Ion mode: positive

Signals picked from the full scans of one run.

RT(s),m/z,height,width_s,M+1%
294,696.179,5.7e1,4,-
294,1089.180,4.5e1,3,59
294,1081.194,4.5e1,3,-
294,1383.292,3.6e1,4,-
294,317.109,3.6e1,3,-
294,1429.261,3.3e1,3,-
294,766.110,3.3e1,5,-
294,600.065,3.0e1,3,-
295,355.068,7.2e1,4,-
295,1072.186,5.5e1,5,-
295,357.080,4.4e1,4,-
295,438.037,3.7e1,5,-
295,353.026,3.6e1,5,-
295,226.088,3.1e1,3,-
295,147.047,3.1e1,9,-
295,664.151,3.8e1,5,-
295,1058.161,3.5e1,4,-
296,469.186,1.1e2,5,-
296,365.177,1.1e2,5,-
296,394.020,1.0e2,5,-
296,229.980,7.9e1,8,-
297,251.188,5.3e1,5,-
298,733.092,9.8e1,4,-
298,394.007,1.1e2,6,-
298,207.421,9.4e1,4,-
298,690.105,4.2e1,5,-
298,633.128,3.5e1,5,-
298,748.100,3.0e1,4,-
299,739.102,9.5e1,4,-
299,529.037,7.5e1,3,-
299,732.095,6.4e1,4,-
299,355.075,5.0e1,3,-
299,1128.103,4.6e1,4,84
299,545.143,4.2e1,4,-
299,326.060,4.0e1,5,-
299,740.092,3.5e1,7,-
299,531.039,3.0e1,3,-
299,703.151,1.2e2,5,-
299,372.134,1.0e2,5,-
299,399.009,3.7e1,7,-
300,229.978,5.9e1,4,-
302,102.014,3.7e1,10,-
303,538.240,4.0e1,3,-
305,130.011,6.0e1,18,-
305,159.969,3.1e1,12,-
306,191.041,3.9e1,5,-
306,648.132,5.1e1,8,-
307,209.158,5.5e1,5,-
308,186.962,9.2e1,11,-
308,424.126,4.8e1,3,-
308,133.104,8.1e1,4,-
309,371.208,3.3e1,4,-
311,128.954,8.8e1,18,-
312,124.114,7.5e1,5,-
312,408.117,7.2e1,4,-
312,400.153,7.1e1,5,29
312,238.098,7.1e1,6,-
313,518.035,1.2e2,4,34
313,188.114,8.3e1,2,-
313,204.092,6.2e1,5,-
314,439.072,3.6e1,4,-
316,647.137,7.0e1,14,-
318,186.960,9.0e1,16,-
319,237.116,6.0e1,5,-
319,747.331,5.7e1,5,59
319,111.986,4.2e1,27,-
320,102.015,4.6e1,3,-
320,169.982,3.0e1,13,-
321,839.348,8.0e1,6,59
321,747.341,4.1e1,4,-
324,502.175,3.9e1,5,-
325,624.236,8.4e1,4,-
325,557.175,4.4e1,6,-
326,638.254,3.0e1,5,-
327,441.056,4.7e1,3,-
327,182.981,4.4e1,7,-
327,631.151,4.2e1,5,-
327,692.111,6.5e1,5,-
327,154.992,5.9e1,24,-
327,559.164,5.2e1,6,-
327,102.016,4.7e1,13,-
327,693.127,4.3e1,4,-
327,615.174,3.6e1,3,-
327,578.198,3.4e1,4,-
327,159.969,3.2e1,7,-
330,158.005,1.1e2,99,-
330,624.238,3.6e1,3,-
331,610.221,8.6e1,12,-
332,111.988,3.6e1,4,-
332,182.976,5.0e1,7,-
332,169.981,3.5e1,16,-
334,141.962,1.0e2,22,-
341,203.133,4.2e1,6,-
343,777.347,7.1e1,7,43
343,778.342,3.2e1,6,-
344,615.172,3.1e1,4,-
344,182.977,4.6e1,4,-
344,441.059,3.1e1,4,-
344,687.133,3.0e1,4,-
345,207.069,9.7e1,5,-
